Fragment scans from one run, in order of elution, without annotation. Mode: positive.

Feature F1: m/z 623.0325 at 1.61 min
mass/charge;relative abundance
289.944;7
331.951;10
351.960;10
393.971;26
413.977;16
415.972;17
455.986;21
457.985;7
475.990;21
477.987;43
540.006;100
541.010;13
558.016;31
623.034;85

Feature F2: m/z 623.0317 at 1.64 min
mass/charge;relative abundance
289.944;8
331.953;13
351.962;11
393.970;20
413.978;18
415.972;17
455.988;23
457.987;9
475.996;22
477.989;36
540.006;100
541.011;11
558.015;36
623.032;83

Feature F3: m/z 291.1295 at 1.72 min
mass/charge;relative abundance
172.102;11
186.115;17
199.124;10
211.113;5
214.106;10
217.085;6
227.118;40
228.124;13
245.117;17
246.131;6
255.110;7
273.120;100
274.076;8
274.115;16

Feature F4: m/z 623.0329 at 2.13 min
mass/charge;relative abundance
289.941;8
331.953;10
351.957;8
393.969;18
413.975;17
415.972;13
455.987;19
457.976;5
475.994;18
477.990;35
540.006;100
541.011;10
558.017;30
623.031;87

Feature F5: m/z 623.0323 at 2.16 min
mass/charge;relative abundance
289.945;9
290.924;7
331.954;15
351.961;11
393.968;24
413.978;20
415.972;14
455.990;17
475.995;23
477.989;42
540.006;100
541.014;15
558.018;36
623.034;95

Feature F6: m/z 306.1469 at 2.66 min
mass/charge;relative abundance
124.089;15
172.107;15
185.108;17
199.124;15
204.046;22
214.111;20
215.114;13
227.116;71
228.119;13
245.128;14
259.144;20
273.123;49
287.139;100
288.140;18

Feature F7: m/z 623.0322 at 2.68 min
mass/charge;relative abundance
289.944;8
331.954;12
351.961;10
393.969;23
413.975;16
415.968;11
455.983;17
457.976;7
475.990;20
477.988;38
540.007;100
541.006;11
558.017;29
623.033;89

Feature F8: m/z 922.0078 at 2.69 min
mass/charge;relative abundance
139.072;3
297.105;3
301.069;46
302.072;12
303.073;6
304.079;4
598.234;3
644.025;3
678.002;3
922.016;100

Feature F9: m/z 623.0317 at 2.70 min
mass/charge;relative abundance
289.941;8
331.955;16
351.958;11
393.967;29
413.976;15
415.970;17
455.987;23
457.981;9
475.996;27
477.989;43
540.005;100
541.008;12
558.019;36
623.032;90

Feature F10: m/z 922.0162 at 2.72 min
mass/charge;relative abundance
297.104;4
301.072;46
302.075;7
419.192;3
571.148;3
617.979;3
642.081;3
644.045;4
789.989;3
916.216;3
922.014;100

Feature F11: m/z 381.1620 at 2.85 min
mass/charge;relative abundance
138.059;12
180.062;24
200.099;11
227.085;11
229.096;34
243.115;21
245.091;48
257.087;22
271.105;100
272.113;12
287.101;40
289.118;21
299.099;26
317.090;12

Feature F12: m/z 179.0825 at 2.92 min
mass/charge;relative abundance
103.059;10
104.053;6
106.067;47
107.054;11
107.077;11
109.072;7
134.063;100
135.046;7
135.065;9
136.072;6
138.059;12
162.049;19
167.018;11
174.986;15

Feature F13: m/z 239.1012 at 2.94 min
mass/charge;relative abundance
106.069;11
120.049;10
134.062;37
138.055;10
162.058;100
163.065;10
179.080;9
180.067;61
190.019;11
190.052;36
191.048;9
207.071;13
208.062;80
209.066;14

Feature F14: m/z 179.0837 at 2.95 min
mass/charge;relative abundance
104.048;6
105.053;7
106.067;100
107.067;6
108.047;5
120.041;5
121.040;5
133.052;8
134.062;95
134.093;8
135.065;14
138.056;8
162.056;24
174.987;10

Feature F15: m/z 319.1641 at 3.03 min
mass/charge;relative abundance
199.123;11
214.110;9
227.119;48
241.094;7
245.129;26
255.091;7
255.114;10
273.121;100
274.086;6
274.127;12
291.126;8
301.154;60
302.155;8
319.162;22

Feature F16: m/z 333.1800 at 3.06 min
mass/charge;relative abundance
187.083;3
196.097;3
214.111;6
215.013;3
227.113;16
245.129;21
246.131;6
255.115;5
271.105;4
273.124;100
274.127;14
291.131;35
292.132;6
333.178;10

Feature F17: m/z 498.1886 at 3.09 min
mass/charge;relative abundance
138.061;11
180.066;53
226.073;12
255.078;23
255.111;100
256.106;33
266.083;11
283.106;24
284.101;24
301.117;47
311.108;13
402.150;14
444.145;13
462.154;17

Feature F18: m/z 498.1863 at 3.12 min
mass/charge;relative abundance
152.075;21
180.068;45
224.061;11
241.106;15
255.113;100
256.102;21
256.121;21
258.136;11
271.107;13
283.098;25
284.096;27
301.116;44
302.119;14
462.157;27

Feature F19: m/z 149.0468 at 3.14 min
mass/charge;relative abundance
113.523;83
115.007;100
124.021;78
133.015;85

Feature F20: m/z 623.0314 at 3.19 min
mass/charge;relative abundance
125.994;7
289.943;8
331.952;14
351.957;10
393.971;29
413.976;19
415.971;17
455.988;21
475.993;28
477.991;40
540.005;100
541.010;10
558.017;35
623.032;80

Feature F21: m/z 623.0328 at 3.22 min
mass/charge;relative abundance
289.944;8
331.955;12
351.960;12
393.969;25
413.977;14
415.973;15
455.987;21
457.981;7
475.992;27
477.986;45
540.006;100
541.008;14
558.016;36
623.031;82

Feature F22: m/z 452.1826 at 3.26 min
mass/charge;relative abundance
225.081;11
227.087;21
227.118;11
241.035;11
241.093;25
253.100;41
255.112;100
256.117;31
257.131;11
283.115;18
301.112;29
302.124;17
317.127;16
399.123;13

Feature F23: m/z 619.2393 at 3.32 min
mass/charge;relative abundance
241.098;9
255.112;100
256.115;18
257.123;5
283.107;20
301.118;77
302.119;16
393.970;6
415.971;4
455.987;5
475.993;5
477.990;11
540.003;24
558.019;9

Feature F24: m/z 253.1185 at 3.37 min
mass/charge;relative abundance
106.063;9
134.060;23
144.048;7
148.045;6
148.081;8
149.050;9
162.056;67
163.062;10
179.078;10
180.066;60
190.054;43
207.080;11
208.062;100
209.065;21

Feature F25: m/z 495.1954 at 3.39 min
mass/charge;relative abundance
226.076;5
227.118;6
240.091;7
241.099;36
242.101;7
255.046;5
255.112;100
256.118;16
257.127;5
268.083;5
283.108;59
284.109;11
301.116;15
445.160;10

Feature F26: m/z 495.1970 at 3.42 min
mass/charge;relative abundance
183.118;6
226.071;6
227.121;13
229.097;9
240.094;9
241.098;43
242.100;7
255.113;100
256.113;21
257.113;9
283.107;67
284.113;16
301.119;21
445.156;13

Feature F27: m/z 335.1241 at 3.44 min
mass/charge;relative abundance
162.056;70
187.086;17
188.072;48
202.085;21
227.118;52
228.098;22
229.099;100
230.088;19
255.109;16
256.097;22
271.106;50
272.107;25
273.121;27
287.138;18

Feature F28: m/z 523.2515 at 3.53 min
mass/charge;relative abundance
175.113;77
255.119;34
255.208;32
279.213;28
283.112;21
283.211;23
297.218;48
301.115;23
311.198;32
314.245;33
315.227;21
329.210;100
330.215;23
332.252;22

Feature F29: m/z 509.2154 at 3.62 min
mass/charge;relative abundance
226.074;6
227.117;5
229.100;5
241.098;34
242.102;8
255.113;100
256.115;16
257.122;6
279.209;7
283.107;68
284.111;13
297.220;10
301.118;19
445.158;12

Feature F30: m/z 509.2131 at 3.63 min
mass/charge;relative abundance
226.071;6
229.098;6
240.089;6
241.096;37
242.103;7
255.112;100
256.115;17
257.131;7
281.128;6
283.107;61
284.108;12
297.218;7
301.118;17
445.162;11

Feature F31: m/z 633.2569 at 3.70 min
mass/charge;relative abundance
227.087;2
227.121;5
240.089;2
241.097;11
242.102;3
255.037;3
255.113;100
256.114;14
257.127;8
283.107;24
284.111;5
301.117;75
302.119;10
303.133;3

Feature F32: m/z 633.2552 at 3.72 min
mass/charge;relative abundance
227.114;13
241.095;20
255.114;100
256.077;6
256.117;17
257.131;21
283.105;34
285.117;6
301.116;62
302.118;13
303.129;13
315.123;6
323.098;8
617.232;6

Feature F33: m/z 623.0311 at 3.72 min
mass/charge;relative abundance
289.943;7
331.953;13
351.961;8
393.967;22
413.978;13
415.970;12
455.986;17
475.993;26
477.990;32
478.984;7
540.006;100
541.002;11
558.012;30
623.033;88

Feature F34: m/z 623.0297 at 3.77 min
mass/charge;relative abundance
289.943;8
331.950;10
351.960;10
393.970;21
413.977;15
415.970;14
455.985;23
475.993;21
477.987;35
539.928;9
540.005;90
541.010;13
558.018;33
623.031;100

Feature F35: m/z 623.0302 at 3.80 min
mass/charge;relative abundance
331.952;15
351.957;9
373.966;10
393.969;26
413.982;15
415.974;20
455.992;23
457.982;10
475.993;26
477.988;37
540.004;98
541.003;13
558.016;36
623.031;100

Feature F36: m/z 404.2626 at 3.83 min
mass/charge;relative abundance
95.092;9
135.120;10
137.135;10
161.135;21
179.143;28
197.154;51
227.113;10
255.112;10
281.168;13
299.100;14
299.187;39
313.113;31
341.106;16
404.263;100

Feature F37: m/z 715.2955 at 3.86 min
mass/charge;relative abundance
255.113;4
279.111;10
280.117;3
296.092;1
297.121;4
301.117;4
302.117;2
323.099;80
324.101;14
325.124;3
369.141;100
370.068;1
370.144;23
371.149;4

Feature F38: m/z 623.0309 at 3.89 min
mass/charge;relative abundance
289.945;7
331.954;12
351.959;10
393.971;24
413.977;14
415.972;14
455.986;17
457.983;7
475.994;23
477.990;37
540.006;100
541.009;13
558.015;32
623.032;94

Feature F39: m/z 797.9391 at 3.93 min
mass/charge;relative abundance
307.241;4
335.234;3
460.251;6
478.260;100
479.264;34
480.262;10
496.271;30
497.275;10
498.272;3
514.281;23
515.285;7
516.284;2
532.292;13
533.296;5

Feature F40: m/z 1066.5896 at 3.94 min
mass/charge;relative abundance
307.240;2
460.251;4
478.261;100
479.264;32
480.262;10
496.271;35
497.274;11
498.272;4
514.282;28
515.285;9
516.283;3
532.292;16
533.296;5
1063.586;3

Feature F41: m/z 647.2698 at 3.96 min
mass/charge;relative abundance
227.085;2
227.119;4
240.092;2
241.098;11
242.102;2
255.112;95
256.115;15
257.125;5
273.120;1
283.107;35
284.110;7
301.117;100
302.120;17
303.124;3

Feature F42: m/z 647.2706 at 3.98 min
mass/charge;relative abundance
227.081;2
227.119;4
229.099;2
240.093;2
241.098;11
242.104;3
255.112;100
256.116;17
257.126;6
283.107;36
284.112;6
301.117;87
302.121;15
303.130;3

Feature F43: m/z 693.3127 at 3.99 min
mass/charge;relative abundance
229.098;4
241.097;18
242.101;3
255.112;20
256.117;3
283.107;80
284.112;13
285.118;2
301.117;100
302.121;16
303.130;4
347.160;3
462.265;1
480.279;5

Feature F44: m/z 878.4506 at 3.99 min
mass/charge;relative abundance
241.096;3
255.114;7
256.111;1
283.108;25
284.112;5
301.118;100
302.120;17
303.127;4
347.154;2
460.251;1
478.258;6
479.271;1
480.265;2
496.281;1

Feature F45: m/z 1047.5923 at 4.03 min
mass/charge;relative abundance
460.258;7
462.268;31
463.263;10
478.264;100
479.264;39
480.268;31
481.271;8
496.268;35
497.271;15
514.225;5
514.284;22
515.293;5
532.283;9
538.271;7

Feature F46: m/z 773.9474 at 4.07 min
mass/charge;relative abundance
319.242;3
337.252;15
338.255;4
462.266;100
463.270;30
464.267;9
480.276;60
481.280;19
482.279;6
498.287;32
499.291;9
500.289;3
516.297;13
517.302;4

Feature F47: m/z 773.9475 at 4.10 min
mass/charge;relative abundance
337.252;7
338.254;2
462.266;40
463.270;12
464.266;4
480.276;100
481.279;29
482.277;9
483.277;2
498.287;21
499.289;6
500.289;2
516.297;9
517.301;3

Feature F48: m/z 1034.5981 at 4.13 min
mass/charge;relative abundance
337.252;7
338.254;2
462.266;53
463.269;18
464.268;5
480.276;100
481.280;31
482.277;9
498.286;26
499.290;9
500.288;3
516.297;13
517.300;4
1031.594;2

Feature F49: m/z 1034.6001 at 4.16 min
mass/charge;relative abundance
337.251;7
462.266;54
463.269;17
464.268;5
480.276;100
481.279;31
482.277;9
483.281;2
498.287;27
499.289;8
500.288;3
516.296;13
517.300;4
1031.595;2

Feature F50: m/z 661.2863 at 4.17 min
mass/charge;relative abundance
227.087;2
227.119;4
229.099;2
241.099;10
242.101;3
255.112;100
256.116;18
257.126;3
283.108;49
284.109;10
301.117;11
315.133;44
316.136;10
317.146;2

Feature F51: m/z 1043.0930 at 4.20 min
mass/charge;relative abundance
462.267;27
463.270;10
480.276;100
481.282;30
482.275;10
498.287;58
499.291;16
516.297;49
517.305;13
538.280;94
539.281;26
540.288;8
1031.599;12
1032.602;7

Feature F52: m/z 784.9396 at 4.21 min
mass/charge;relative abundance
337.250;7
462.266;40
463.272;13
480.278;100
481.282;35
482.282;12
498.290;17
502.258;13
516.292;6
520.271;30
521.265;9
538.279;100
539.286;33
540.280;13

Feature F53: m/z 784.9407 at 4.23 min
mass/charge;relative abundance
337.251;5
462.265;35
463.269;10
480.277;100
481.280;29
482.274;8
498.288;20
502.260;12
516.295;7
520.268;26
521.279;8
538.279;90
539.286;28
540.278;10

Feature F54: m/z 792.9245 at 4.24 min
mass/charge;relative abundance
201.159;5
337.253;7
462.262;23
463.263;7
480.278;100
481.282;29
482.279;12
498.280;7
500.215;8
516.298;6
518.227;5
520.266;5
538.279;23
539.279;7

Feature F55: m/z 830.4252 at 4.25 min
mass/charge;relative abundance
227.118;8
255.111;8
269.126;8
270.119;3
287.137;34
288.139;7
297.122;31
298.127;6
315.132;100
316.137;19
317.141;3
337.255;3
462.265;8
480.276;9

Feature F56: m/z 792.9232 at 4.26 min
mass/charge;relative abundance
201.166;3
337.253;8
462.267;17
463.268;6
480.276;100
481.275;31
482.279;8
498.291;9
502.262;6
516.301;4
518.230;6
520.271;11
538.278;30
539.281;9

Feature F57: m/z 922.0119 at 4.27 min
mass/charge;relative abundance
301.105;2
359.170;2
403.160;3
403.189;4
405.171;5
406.190;2
410.182;2
462.258;4
480.277;11
481.280;4
482.275;2
677.984;2
789.954;3
922.015;100

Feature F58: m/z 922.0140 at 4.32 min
mass/charge;relative abundance
255.120;2
273.106;3
301.117;3
304.121;3
327.142;2
361.177;3
404.181;2
405.139;3
405.200;3
480.275;16
481.287;5
482.263;2
608.239;2
922.015;100

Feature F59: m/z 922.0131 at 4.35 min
mass/charge;relative abundance
299.103;5
301.083;3
301.115;4
313.108;3
337.257;3
341.155;3
359.138;4
359.161;4
387.159;3
405.193;4
462.259;5
480.281;17
481.281;5
922.017;100

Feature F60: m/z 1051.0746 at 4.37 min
mass/charge;relative abundance
462.262;6
478.254;3
480.275;55
481.279;18
482.283;5
498.286;24
499.293;9
516.297;24
517.301;6
520.277;10
533.272;8
538.281;100
539.284;22
540.285;7

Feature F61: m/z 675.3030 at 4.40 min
mass/charge;relative abundance
229.093;4
241.096;8
255.113;100
256.115;17
257.119;5
283.108;39
284.110;9
315.134;44
316.138;13
327.140;5
329.149;19
330.138;3
371.150;3
464.273;4

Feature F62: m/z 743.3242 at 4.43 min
mass/charge;relative abundance
337.114;100
338.117;18
339.120;3
351.129;86
352.133;17
353.137;3
383.155;77
384.158;18
385.159;3

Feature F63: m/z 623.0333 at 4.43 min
mass/charge;relative abundance
265.138;11
289.945;7
331.952;11
351.958;8
393.969;23
413.978;14
415.970;9
455.987;21
475.991;19
477.987;33
540.007;100
541.012;10
558.013;30
623.029;80

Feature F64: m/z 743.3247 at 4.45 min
mass/charge;relative abundance
337.114;100
338.118;17
339.123;4
351.130;18
352.133;4
383.155;33
384.159;8
385.165;2

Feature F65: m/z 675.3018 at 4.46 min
mass/charge;relative abundance
227.118;3
241.099;11
255.113;100
256.114;15
257.122;3
283.107;55
284.108;11
285.114;3
315.062;3
315.133;60
316.138;11
317.144;3
329.150;6
337.117;3

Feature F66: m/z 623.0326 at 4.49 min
mass/charge;relative abundance
289.945;9
331.950;11
351.957;9
393.969;23
413.976;12
415.971;11
455.988;17
457.987;7
475.996;19
477.989;40
540.005;100
541.009;9
558.015;29
623.030;90

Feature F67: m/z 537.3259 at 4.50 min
mass/charge;relative abundance
95.088;35
109.104;68
123.119;45
137.134;40
148.006;94
149.135;33
151.151;28
165.166;31
205.195;36
261.258;92
279.269;84
297.277;44
502.259;100
520.273;26

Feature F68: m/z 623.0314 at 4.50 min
mass/charge;relative abundance
289.942;8
331.953;14
351.960;11
393.971;24
413.979;16
415.970;13
455.985;24
475.992;23
477.990;40
478.987;7
540.006;100
541.006;10
558.019;34
623.033;90

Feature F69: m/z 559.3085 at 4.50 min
mass/charge;relative abundance
159.118;2
181.012;2
199.018;3
253.198;2
269.130;2
321.276;8
322.286;4
365.271;4
383.277;100
384.283;26
385.232;2
385.289;5
556.238;3
559.314;6

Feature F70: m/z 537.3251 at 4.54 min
mass/charge;relative abundance
148.004;81
201.167;11
283.228;10
325.256;15
343.260;44
359.252;67
360.242;10
361.197;20
484.235;12
502.258;100
503.227;18
503.265;30
520.277;27
521.275;12

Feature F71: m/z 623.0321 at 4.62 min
mass/charge;relative abundance
289.941;8
331.952;11
351.958;10
393.971;21
413.977;14
415.972;15
455.986;20
457.985;7
475.994;24
477.989;39
540.005;100
541.011;13
558.015;31
623.032;91

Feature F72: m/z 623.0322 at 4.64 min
mass/charge;relative abundance
289.944;7
331.953;13
351.963;9
393.971;23
413.979;12
415.972;14
455.987;21
457.982;6
475.992;23
477.991;41
540.006;100
541.009;13
558.017;37
623.031;96

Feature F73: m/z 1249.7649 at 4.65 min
mass/charge;relative abundance
464.182;5
464.282;100
465.282;28
466.282;12
482.294;74
483.298;23
484.290;8
500.304;34
501.306;15
981.596;5
999.600;48
1000.609;32
1001.608;16
1002.608;5

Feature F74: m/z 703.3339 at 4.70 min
mass/charge;relative abundance
184.074;1
227.083;2
227.116;2
229.100;2
241.099;10
255.112;100
256.114;17
257.116;2
283.107;78
284.111;14
285.114;1
329.148;63
330.151;13
331.151;2

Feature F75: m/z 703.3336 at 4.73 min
mass/charge;relative abundance
184.074;18
227.114;4
241.099;13
255.113;100
256.117;13
257.131;5
283.033;4
283.066;6
283.105;70
284.110;12
285.121;3
329.148;42
330.155;12
331.166;3

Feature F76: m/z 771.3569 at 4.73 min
mass/charge;relative abundance
337.120;2
351.130;100
352.135;20
353.139;7
365.147;4
397.173;36
398.173;8
399.182;3
433.328;3
464.282;6
465.284;2
486.262;3
504.287;2
522.283;2

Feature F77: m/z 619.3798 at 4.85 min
mass/charge;relative abundance
129.068;20
130.052;25
147.077;29
331.956;10
393.969;19
413.978;12
415.972;14
443.345;14
455.988;19
475.995;23
477.988;32
540.005;100
541.013;10
558.016;30

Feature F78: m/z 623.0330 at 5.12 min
mass/charge;relative abundance
289.944;9
331.951;13
351.957;8
393.969;23
413.979;19
415.975;17
455.988;22
457.988;9
475.996;20
477.987;46
540.005;100
541.011;11
558.016;35
623.032;85

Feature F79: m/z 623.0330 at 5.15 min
mass/charge;relative abundance
331.952;11
351.960;9
373.968;7
393.969;27
413.977;12
415.321;7
415.966;12
455.986;18
475.993;25
477.990;37
540.007;100
541.008;15
558.018;35
623.032;82

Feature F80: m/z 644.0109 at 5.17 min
mass/charge;relative abundance
189.163;11
267.162;34
285.114;14
299.137;10
313.151;10
395.301;11
397.298;21
397.318;23
413.312;11
415.264;18
415.314;100
416.328;13
464.182;11
490.208;16

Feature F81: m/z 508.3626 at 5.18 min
mass/charge;relative abundance
109.103;12
119.089;13
121.104;14
123.082;12
123.117;15
127.077;18
144.105;17
147.120;16
149.132;14
179.143;13
191.142;14
203.143;11
253.140;21
508.358;100

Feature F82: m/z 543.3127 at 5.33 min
mass/charge;relative abundance
141.020;1
199.021;6
349.272;2
355.252;2
367.279;100
368.283;23
369.284;4
373.251;1
401.257;1
409.291;1
543.314;10

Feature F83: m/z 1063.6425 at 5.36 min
mass/charge;relative abundance
281.280;2
282.288;2
327.287;1
345.297;3
346.301;1
367.280;64
368.285;14
369.291;1
504.311;5
505.317;2
506.332;3
543.312;100
544.317;27
545.311;5

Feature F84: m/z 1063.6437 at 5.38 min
mass/charge;relative abundance
281.290;5
282.279;5
367.282;66
368.285;14
468.312;4
490.302;7
504.264;6
504.323;13
505.314;8
506.316;7
543.312;100
544.315;32
545.288;4
545.325;6

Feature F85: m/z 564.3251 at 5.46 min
mass/charge;relative abundance
131.090;8
146.984;100
147.980;8
148.008;57
184.073;13
201.161;10
359.257;33
360.252;9
381.238;29
505.230;44
506.237;13
528.307;39
529.317;19
530.313;9

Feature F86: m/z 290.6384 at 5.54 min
mass/charge;relative abundance
104.108;28
112.995;9
125.005;8
131.000;13
131.085;9
136.931;8
149.012;8
167.025;9
181.025;11
184.074;100
216.979;30
228.981;28
240.099;28
246.984;8

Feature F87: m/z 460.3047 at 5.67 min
mass/charge;relative abundance
95.087;4
109.104;10
125.025;27
137.133;6
144.098;12
157.099;3
161.060;4
161.136;3
162.111;4
191.178;9
209.045;100
210.051;8
331.162;4
460.302;25

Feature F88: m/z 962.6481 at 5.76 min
mass/charge;relative abundance
104.109;13
184.074;30
185.078;2
483.249;7
484.247;1
526.327;5
527.332;2
542.319;15
543.324;5
544.338;100
545.341;25
546.342;3

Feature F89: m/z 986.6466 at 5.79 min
mass/charge;relative abundance
104.109;31
146.981;1
184.075;14
496.343;2
507.247;51
508.250;15
509.255;3
518.327;1
550.329;1
566.320;100
567.226;2
567.325;30
568.337;24
569.347;5

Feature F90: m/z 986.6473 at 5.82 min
mass/charge;relative abundance
104.108;36
184.077;17
496.299;3
496.338;3
507.246;50
508.251;24
509.260;3
518.309;7
519.332;4
530.334;3
566.247;10
566.320;100
567.326;24
568.326;18

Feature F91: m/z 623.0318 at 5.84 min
mass/charge;relative abundance
287.948;7
291.940;8
331.954;13
351.967;8
393.970;23
413.975;14
415.974;13
455.985;21
475.993;20
477.989;42
540.004;100
541.008;11
558.018;33
623.031;93

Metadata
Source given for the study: animalia
Acquired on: maXis
Preparation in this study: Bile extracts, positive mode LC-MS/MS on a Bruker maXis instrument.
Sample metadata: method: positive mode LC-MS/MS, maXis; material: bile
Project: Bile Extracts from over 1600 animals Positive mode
